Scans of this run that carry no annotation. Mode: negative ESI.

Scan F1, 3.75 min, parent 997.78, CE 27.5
> 648.58/37
> 710.20/79
> 719.41/100
> 738.46/54
> 745.59/334
> 746.61/78
> 765.39/130
> 773.28/134
> 774.20/1000
> 775.03/108
> 822.64/94
> 831.70/59
> 897.57/59
> 938.44/36
> 960.29/63
> 967.03/45
> 980.10/43
> 988.56/97

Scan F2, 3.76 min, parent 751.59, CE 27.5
> 507.12/65
> 516.89/97
> 673.89/61
> 674.75/62
> 696.08/296
> 697.19/42
> 707.03/466
> 708.20/65
> 709.05/99
> 713.27/113
> 714.08/62
> 717.91/1000
> 725.14/49
> 728.25/46
> 731.46/57
> 735.16/101
> 736.16/718
> 740.35/101

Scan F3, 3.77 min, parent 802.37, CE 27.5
> 516.81/41
> 686.93/36
> 709.32/146
> 753.54/46
> 757.44/146
> 758.10/392
> 760.14/29
> 764.31/280
> 766.33/54
> 768.11/47
> 768.74/1000
> 769.61/121
> 775.60/312
> 776.50/83
> 782.62/61
> 786.47/341
> 787.26/113
> 791.18/122

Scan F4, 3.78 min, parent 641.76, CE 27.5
> 472.05/68
> 506.86/141
> 511.11/46
> 516.88/910
> 517.69/71
> 531.59/72
> 546.23/91
> 589.34/42
> 596.47/69
> 602.27/61
> 606.15/621
> 610.92/126
> 614.85/418
> 618.50/64
> 621.30/78
> 625.82/57
> 629.17/1000
> 632.38/112

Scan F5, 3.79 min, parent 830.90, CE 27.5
> 516.84/22
> 709.50/23
> 766.64/21
> 775.56/67
> 776.78/44
> 781.83/25
> 785.72/39
> 786.37/793
> 787.36/22
> 792.82/88
> 797.31/1000
> 808.11/22
> 810.99/53
> 814.61/27
> 815.41/930
> 816.31/43
> 819.04/18
> 819.84/104

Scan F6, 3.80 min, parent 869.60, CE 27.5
> 522.43/36
> 528.41/21
> 560.39/13
> 618.44/49
> 619.46/14
> 659.44/40
> 660.45/12
> 694.45/33
> 695.50/17
> 720.49/10
> 738.51/1000
> 739.47/361
> 825.56/14

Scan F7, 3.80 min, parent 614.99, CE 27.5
> 423.40/96
> 424.21/15
> 472.19/13
> 487.54/35
> 549.96/11
> 570.78/94
> 577.12/67
> 577.82/23
> 581.70/1000
> 582.88/15
> 594.80/95
> 597.15/14
> 598.31/31
> 599.43/517
> 601.35/106
> 603.75/96
> 604.36/37
> 606.15/20

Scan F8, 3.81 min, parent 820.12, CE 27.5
> 472.29/51
> 487.44/142
> 496.41/74
> 702.24/170
> 703.17/63
> 723.76/63
> 761.03/87
> 765.93/75
> 769.67/54
> 775.79/1000
> 781.71/51
> 793.56/74
> 801.81/237
> 802.63/92
> 803.60/64
> 804.44/53
> 808.01/389
> 808.81/77

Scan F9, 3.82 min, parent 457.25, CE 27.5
> 184.00/12
> 216.08/12
> 267.24/18
> 299.22/32
> 311.13/73
> 313.14/197
> 314.24/36
> 331.16/12
> 343.16/240
> 344.31/71
> 345.20/989
> 346.26/249
> 375.26/630
> 376.29/212
> 377.15/1000
> 378.13/208
> 414.39/19
> 439.17/15

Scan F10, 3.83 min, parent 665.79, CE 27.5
> 472.39/12
> 487.17/28
> 487.88/22
> 620.43/12
> 621.44/10
> 627.80/49
> 628.98/13
> 632.38/1000
> 633.56/25
> 636.31/13
> 636.96/18
> 645.42/10
> 648.67/10
> 649.28/23
> 652.07/68
> 652.84/12
> 653.63/12

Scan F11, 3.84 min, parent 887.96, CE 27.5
> 472.50/92
> 487.27/174
> 487.95/84
> 496.32/65
> 800.83/106
> 825.80/377
> 826.57/156
> 832.98/66
> 837.55/243
> 843.37/1000
> 844.05/438
> 865.77/125
> 866.54/80
> 869.76/337
> 870.61/61
> 871.93/70
> 875.72/475
> 876.65/71

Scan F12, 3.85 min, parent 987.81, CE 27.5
> 728.63/293
> 755.24/88
> 756.61/203
> 757.56/162
> 764.21/1000
> 765.16/211
> 792.20/751
> 792.89/617
> 793.60/252
> 841.16/93
> 850.31/138
> 876.11/325
> 877.05/191
> 887.78/202
> 888.66/96
> 910.24/148
> 965.83/84
> 970.47/81

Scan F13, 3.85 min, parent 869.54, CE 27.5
> 522.31/20
> 528.51/27
> 618.34/22
> 619.35/13
> 659.47/31
> 660.40/12
> 694.39/27
> 695.41/19
> 720.68/13
> 738.41/1000
> 739.45/313
> 825.48/12

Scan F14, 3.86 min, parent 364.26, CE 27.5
> 127.01/808
> 128.07/58
> 234.96/912
> 236.13/102
> 256.18/276
> 257.15/63
> 273.08/109
> 288.09/330
> 289.05/217
> 300.12/149
> 305.11/178
> 314.24/133
> 316.98/71
> 320.21/194
> 332.11/1000
> 333.23/130
> 349.09/404
> 350.13/97

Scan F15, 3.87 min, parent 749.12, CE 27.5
> 349.25/19
> 415.95/24
> 421.89/91
> 431.93/43
> 519.19/19
> 648.05/98
> 653.95/32
> 654.77/17
> 663.04/1000
> 663.97/259
> 664.93/19
> 692.35/26
> 702.80/33
> 715.26/148
> 716.00/15
> 735.51/26
> 736.78/17
> 737.80/21

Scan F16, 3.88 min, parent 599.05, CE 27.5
> 269.41/37
> 415.80/114
> 421.78/936
> 423.90/33
> 425.78/108
> 431.60/502
> 432.26/99
> 435.94/79
> 441.70/1000
> 496.19/34
> 519.02/109
> 549.99/219
> 550.60/63
> 555.18/43
> 575.85/36
> 581.31/33
> 589.35/42
> 590.11/62

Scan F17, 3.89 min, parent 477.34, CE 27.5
> 233.27/24
> 305.20/14
> 313.98/11
> 343.18/20
> 385.95/10
> 391.29/1000
> 392.35/179
> 415.35/665
> 416.33/140
> 432.14/21
> 433.25/17
> 441.19/18
> 459.32/540
> 460.37/95

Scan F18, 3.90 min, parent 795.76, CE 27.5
> 493.79/148
> 715.21/179
> 716.86/90
> 741.27/296
> 747.26/95
> 755.80/1000
> 756.66/839
> 757.52/79
> 765.78/278
> 769.42/109
> 771.17/176
> 771.88/113
> 775.31/187
> 776.08/152
> 780.08/415
> 781.41/426
> 783.57/212
> 785.96/210

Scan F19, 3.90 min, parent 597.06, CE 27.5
> 423.48/93
> 504.23/16
> 545.08/13
> 556.26/50
> 560.46/20
> 563.62/96
> 569.04/25
> 570.90/11
> 574.19/50
> 577.19/40
> 578.29/226
> 579.04/56
> 580.45/63
> 581.44/220
> 585.09/349
> 585.98/1000
> 587.00/16
> 587.68/16

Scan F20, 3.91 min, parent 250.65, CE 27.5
> 78.96/167
> 96.92/1000
> 137.04/34
> 178.17/18
> 179.01/55
> 194.22/16
> 206.38/27
> 206.99/47
> 218.14/15
> 219.08/11
> 221.11/10
> 232.94/46
> 250.35/14

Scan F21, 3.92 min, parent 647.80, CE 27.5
> 592.53/58
> 599.20/80
> 602.40/44
> 606.93/244
> 607.55/71
> 609.93/41
> 611.49/24
> 614.34/283
> 618.62/26
> 620.09/39
> 628.23/191
> 629.12/24
> 631.15/339
> 632.41/83
> 633.60/32
> 634.35/30
> 635.69/1000
> 636.48/117

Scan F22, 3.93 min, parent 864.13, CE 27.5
> 799.36/77
> 803.38/123
> 809.38/204
> 810.20/60
> 813.60/56
> 820.16/58
> 837.75/377
> 838.49/101
> 842.04/404
> 843.44/232
> 844.35/184
> 845.36/58
> 847.61/1000
> 848.32/415
> 849.09/74
> 851.69/126
> 853.73/774
> 854.61/72

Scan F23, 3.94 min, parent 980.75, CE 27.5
> 721.75/227
> 722.72/59
> 742.50/164
> 750.31/216
> 757.15/1000
> 758.08/162
> 776.15/127
> 785.46/777
> 786.27/625
> 786.97/70
> 834.43/212
> 843.19/78
> 843.91/98
> 880.66/145
> 929.67/61
> 958.11/71
> 962.98/112
> 971.85/138

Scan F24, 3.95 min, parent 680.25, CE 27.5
> 423.48/18
> 661.68/114
> 662.54/16
> 664.67/26
> 665.42/15
> 668.69/53
> 669.41/1000

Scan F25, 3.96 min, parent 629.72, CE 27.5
> 366.28/123
> 588.14/342
> 590.76/215
> 593.10/244
> 593.99/200
> 596.97/491
> 599.28/264
> 602.86/604
> 605.19/125
> 608.86/192
> 611.26/389
> 613.98/625
> 614.73/911
> 615.41/219
> 616.42/591
> 617.30/1000
> 617.99/396
> 619.86/351

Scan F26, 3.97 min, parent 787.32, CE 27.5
> 742.54/89
> 743.22/67
> 753.91/50
> 756.80/52
> 759.63/64
> 760.93/99
> 761.79/52
> 763.74/46
> 764.38/554
> 765.12/64
> 767.16/59
> 767.91/89
> 768.82/496
> 769.53/60
> 771.89/1000
> 775.21/130
> 776.22/173
> 777.12/43

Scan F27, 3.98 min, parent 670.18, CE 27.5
> 366.23/221
> 482.41/272
> 614.32/130
> 618.43/135
> 624.61/124
> 631.14/248
> 633.81/245
> 634.71/146
> 637.51/1000
> 639.78/168
> 643.50/980
> 644.38/136
> 651.91/138
> 654.81/949
> 657.18/936
> 658.21/522
> 658.93/117
> 660.57/122

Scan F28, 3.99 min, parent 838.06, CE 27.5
> 770.63/271
> 771.51/93
> 773.66/166
> 775.21/163
> 775.95/162
> 778.15/193
> 778.93/103
> 782.80/172
> 797.12/331
> 800.13/112
> 804.59/263
> 805.22/110
> 818.33/160
> 819.05/375
> 821.57/708
> 822.93/742
> 823.92/186
> 826.05/1000

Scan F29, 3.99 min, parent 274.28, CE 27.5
> 200.04/33
> 201.05/12
> 230.18/1000
> 231.23/133

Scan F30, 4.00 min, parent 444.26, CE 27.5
> 127.99/122
> 145.90/161
> 181.17/78
> 194.07/53
> 225.06/192
> 271.20/62
> 314.13/372
> 315.18/508
> 316.23/70
> 338.16/39
> 382.23/177
> 383.47/45
> 399.60/135
> 400.27/1000
> 401.31/276
> 425.34/125
> 426.33/862
> 427.28/158

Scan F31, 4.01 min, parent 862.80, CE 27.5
> 487.36/137
> 766.33/398
> 775.71/64
> 788.04/138
> 804.01/132
> 808.49/78
> 812.25/152
> 812.89/81
> 817.39/129
> 818.43/1000
> 819.16/414
> 839.38/296
> 840.11/108
> 841.17/89
> 844.43/431
> 845.30/144
> 846.58/219
> 850.74/509

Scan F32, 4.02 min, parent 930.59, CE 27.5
> 487.36/162
> 837.55/86
> 843.45/49
> 876.40/120
> 879.95/112
> 880.74/128
> 886.14/1000
> 887.16/119
> 889.75/493
> 890.56/85
> 891.57/49
> 908.19/107
> 912.65/270
> 913.54/104
> 914.57/186
> 915.68/111
> 918.24/155
> 919.06/122

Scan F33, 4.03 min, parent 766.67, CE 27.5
> 697.32/135
> 712.06/73
> 725.74/473
> 726.60/97
> 729.63/117
> 735.64/521
> 739.89/125
> 741.70/589
> 742.55/170
> 744.25/93
> 745.60/408
> 746.37/256
> 747.10/88
> 750.36/261
> 751.64/949
> 752.76/137
> 754.34/80
> 756.34/1000

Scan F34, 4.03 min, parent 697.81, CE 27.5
> 430.00/13
> 457.95/16
> 472.61/41
> 487.26/88
> 488.13/14
> 632.68/27
> 656.82/15
> 659.67/107
> 660.42/45
> 664.39/1000
> 665.05/187
> 668.69/18
> 680.14/28
> 680.95/23
> 682.80/25
> 684.16/107
> 684.92/21
> 685.62/18

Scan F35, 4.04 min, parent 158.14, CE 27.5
> 157.17/69
> 158.10/1000

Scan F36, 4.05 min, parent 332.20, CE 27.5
> 119.94/32
> 167.14/54
> 211.03/144
> 245.11/1000
> 246.19/65
> 287.14/10
> 313.21/25

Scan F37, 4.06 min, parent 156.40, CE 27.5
> 111.17/14
> 137.16/12
> 156.16/1000

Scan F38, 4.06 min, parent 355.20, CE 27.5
> 193.16/58
> 237.01/285
> 239.36/10
> 240.11/19
> 267.22/38
> 283.08/11
> 311.15/1000

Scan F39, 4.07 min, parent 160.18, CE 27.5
> 159.10/1000
> 160.11/117

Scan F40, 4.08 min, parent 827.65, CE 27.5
> 473.83/49
> 478.65/32
> 483.66/88
> 493.76/124
> 504.52/42
> 505.25/33
> 741.13/217
> 747.21/65
> 756.09/1000
> 757.01/366
> 768.06/31
> 778.92/78
> 779.62/135
> 806.59/32
> 811.36/53
> 812.07/38
> 813.14/53
> 815.59/179

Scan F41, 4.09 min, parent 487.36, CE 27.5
> 166.95/381
> 189.07/86
> 323.59/113
> 324.25/140
> 377.25/72
> 388.46/141
> 408.48/111
> 411.86/125
> 413.15/282
> 426.59/142
> 441.90/134
> 443.05/261
> 444.23/94
> 455.54/120
> 464.28/151
> 468.17/219
> 469.26/1000
> 470.16/289

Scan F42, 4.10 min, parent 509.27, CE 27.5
> 389.27/380
> 390.37/108
> 447.32/33
> 473.16/115
> 474.29/50
> 491.17/1000
> 492.27/277

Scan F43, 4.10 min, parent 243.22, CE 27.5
> 78.89/1000
> 182.44/14
> 198.32/32
> 225.09/16

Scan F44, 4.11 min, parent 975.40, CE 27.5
> 487.27/1000
> 567.28/378

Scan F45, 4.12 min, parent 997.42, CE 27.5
> 491.16/13
> 509.25/291
> 571.33/26
> 589.23/1000
> 590.25/30
> 979.50/11

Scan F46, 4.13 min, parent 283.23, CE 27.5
> 221.19/1000
> 222.26/118
> 239.22/16
> 265.15/634
> 266.16/93

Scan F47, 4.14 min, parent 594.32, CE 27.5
> 478.32/24
> 496.30/600
> 497.37/142
> 514.33/338
> 515.45/104
> 528.29/24
> 531.42/10
> 576.26/1000
> 577.34/272

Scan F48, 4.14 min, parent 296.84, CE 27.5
> 198.01/36
> 199.96/1000
> 200.98/78
> 222.01/37
> 222.79/34
> 234.85/31
> 237.19/22
> 240.24/18
> 252.26/87
> 253.24/26
> 254.19/17
> 278.26/97
> 281.06/168

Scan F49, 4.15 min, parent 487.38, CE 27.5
> 154.07/144
> 265.19/173
> 289.41/145
> 291.04/158
> 324.41/223
> 326.21/536
> 412.31/203
> 426.39/141
> 427.34/286
> 442.01/364
> 443.22/357
> 444.27/483
> 450.31/261
> 453.18/214
> 463.64/149
> 468.20/958
> 469.16/1000
> 470.48/339

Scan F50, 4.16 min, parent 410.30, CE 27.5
> 128.03/178
> 128.96/14
> 281.16/876
> 282.22/131
> 305.27/23
> 365.19/11
> 366.26/168
> 367.29/34
> 392.23/1000
> 393.29/180

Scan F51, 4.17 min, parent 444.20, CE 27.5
> 128.00/305
> 146.00/318
> 193.99/26
> 271.18/204
> 272.13/20
> 299.24/20
> 314.43/239
> 315.25/588
> 316.25/68
> 338.20/16
> 354.31/72
> 355.28/17
> 382.28/51
> 400.24/532
> 401.27/82
> 414.22/19
> 426.14/1000
> 427.28/118

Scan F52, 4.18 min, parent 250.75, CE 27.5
> 78.94/256
> 96.90/1000
> 136.96/40
> 163.07/37
> 175.15/33
> 178.90/69
> 187.27/34
> 188.87/116
> 204.67/37
> 206.45/345
> 207.42/56
> 208.24/24
> 219.24/31
> 223.07/39
> 227.89/23
> 232.98/68
> 235.28/79
> 236.30/25

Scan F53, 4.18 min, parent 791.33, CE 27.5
> 756.64/11
> 760.89/13
> 766.73/1000
> 767.56/33
> 770.71/56
> 771.55/11
> 775.42/26
> 776.21/97
> 776.83/374
> 777.55/18

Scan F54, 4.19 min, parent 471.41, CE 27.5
> 321.35/26
> 334.28/39
> 339.28/96
> 340.16/29
> 352.30/418
> 353.29/115
> 356.25/273
> 357.37/75
> 396.28/1000
> 397.36/201
> 409.35/543
> 410.42/136
> 414.32/64
> 415.24/25
> 427.31/488
> 428.36/132
> 453.26/442
> 454.22/103

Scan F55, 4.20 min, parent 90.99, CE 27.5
> 58.97/48
> 70.90/59
> 88.95/45
> 90.91/1000

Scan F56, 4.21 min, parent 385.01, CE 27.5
> 305.06/1000
> 306.13/223
> 340.95/11
> 341.86/12

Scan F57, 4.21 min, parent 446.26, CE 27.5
> 128.03/234
> 128.93/18
> 145.95/74
> 255.27/36
> 262.20/17
> 273.17/244
> 274.20/47
> 316.33/33
> 317.24/133
> 318.27/54
> 383.56/16
> 384.40/45
> 401.19/25
> 402.31/440
> 403.35/143
> 407.06/21
> 428.25/1000
> 429.26/229

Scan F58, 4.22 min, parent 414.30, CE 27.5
> 277.39/79
> 278.36/29
> 295.18/38
> 321.20/140
> 322.32/36
> 338.56/86
> 339.36/635
> 340.29/161
> 341.02/20
> 352.25/718
> 353.38/157
> 355.17/62
> 357.29/103
> 370.32/379
> 371.39/71
> 378.27/21
> 396.29/1000
> 397.34/200

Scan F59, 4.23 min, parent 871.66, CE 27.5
> 772.18/471
> 778.06/146
> 782.01/258
> 788.17/404
> 797.96/198
> 807.44/169
> 817.27/118
> 827.25/152
> 845.76/573
> 846.61/219
> 849.90/137
> 850.93/129
> 851.81/779
> 852.56/251
> 854.52/155
> 855.72/1000
> 856.60/401
> 861.58/546

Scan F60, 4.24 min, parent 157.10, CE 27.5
> 73.06/9
> 95.00/7
> 99.11/9
> 110.92/11
> 112.94/57
> 113.90/5
> 129.13/6
> 138.95/47
> 157.02/1000

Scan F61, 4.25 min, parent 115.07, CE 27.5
> 58.92/7
> 70.91/83
> 97.00/19
> 115.06/1000

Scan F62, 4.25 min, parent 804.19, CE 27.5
> 724.86/94
> 735.18/90
> 763.54/446
> 764.27/61
> 767.26/54
> 769.43/135
> 773.46/468
> 774.25/118
> 777.37/74
> 778.15/63
> 779.44/733
> 783.28/370
> 784.27/252
> 787.89/151
> 788.80/158
> 789.62/1000
> 793.89/416
> 794.69/120

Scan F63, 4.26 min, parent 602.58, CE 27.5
> 591.75/1000

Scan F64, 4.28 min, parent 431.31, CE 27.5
> 159.03/23
> 160.09/1000
> 160.95/174
> 244.05/23
> 262.19/27
> 288.08/70
> 304.11/288
> 305.16/93
> 310.30/22
> 316.19/22
> 325.22/26
> 326.26/32
> 368.99/25
> 387.41/71
> 388.19/23
> 391.18/41
> 412.28/41
> 413.10/68

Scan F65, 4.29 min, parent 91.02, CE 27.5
> 58.98/47
> 70.96/61
> 89.06/23
> 90.84/1000

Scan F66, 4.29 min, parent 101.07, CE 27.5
> 56.95/160
> 97.92/6
> 100.90/1000

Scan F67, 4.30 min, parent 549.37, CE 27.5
> 233.07/20
> 305.35/18
> 377.22/12
> 415.38/37
> 463.35/1000
> 464.48/233
> 487.39/708
> 488.42/178
> 505.49/29
> 506.37/13
> 528.20/18
> 530.28/15
> 531.38/513
> 532.38/135

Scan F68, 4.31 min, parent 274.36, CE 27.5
> 84.92/1000
> 89.03/211
> 123.91/410
> 153.92/255
> 156.11/307
> 169.25/250
> 173.13/222
> 183.05/299
> 189.33/882
> 206.94/630
> 214.11/536
> 217.07/322
> 228.95/980
> 229.97/671
> 248.03/243
> 251.98/273
> 255.27/562
> 257.17/335

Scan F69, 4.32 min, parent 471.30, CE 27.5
> 339.18/81
> 352.41/328
> 353.38/68
> 356.31/244
> 357.36/75
> 378.43/78
> 381.08/69
> 391.45/51
> 396.25/1000
> 397.34/256
> 409.36/490
> 410.45/102
> 414.31/58
> 426.66/51
> 427.38/354
> 428.37/153
> 453.31/373
> 454.30/169

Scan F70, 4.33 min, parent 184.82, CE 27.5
> 68.95/82
> 89.05/373
> 97.04/98
> 109.00/57
> 111.07/63
> 114.43/87
> 115.05/158
> 120.08/51
> 123.13/142
> 124.98/62
> 126.98/54
> 139.19/82
> 140.21/181
> 141.06/604
> 153.14/109
> 165.81/259
> 167.01/1000
> 185.05/603

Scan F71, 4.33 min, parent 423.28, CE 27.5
> 154.10/275
> 167.00/181
> 176.12/83
> 291.08/75
> 302.59/82
> 332.42/92
> 334.20/150
> 347.08/85
> 350.27/88
> 372.92/91
> 378.16/383
> 379.25/202
> 380.32/125
> 390.06/105
> 400.95/75
> 404.13/134
> 405.06/1000
> 406.19/209

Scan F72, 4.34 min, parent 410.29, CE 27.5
> 128.00/446
> 129.13/32
> 145.93/22
> 153.84/24
> 252.08/54
> 280.63/67
> 281.23/1000
> 282.27/177
> 320.05/48
> 323.30/20
> 329.05/21
> 363.86/31
> 365.16/85
> 366.15/207
> 367.16/56
> 391.16/48
> 392.20/122
> 393.05/34

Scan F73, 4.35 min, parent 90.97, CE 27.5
> 59.02/50
> 70.95/62
> 88.99/47
> 90.99/1000

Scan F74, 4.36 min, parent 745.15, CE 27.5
> 609.65/11
> 669.35/12
> 697.92/22
> 699.81/29
> 703.66/50
> 704.44/28
> 709.64/27
> 729.14/23
> 730.11/21
> 732.53/19
> 734.59/93
> 735.24/1000

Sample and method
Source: Rattus norvegicus
Acquired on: Thermo Q Exactive Orbitrap
Material: brain tissue
Method: negative mode, reversed phase C18-PFP
Sample: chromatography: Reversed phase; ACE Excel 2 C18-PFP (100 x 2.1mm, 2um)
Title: Cocaine administration and withdrawal
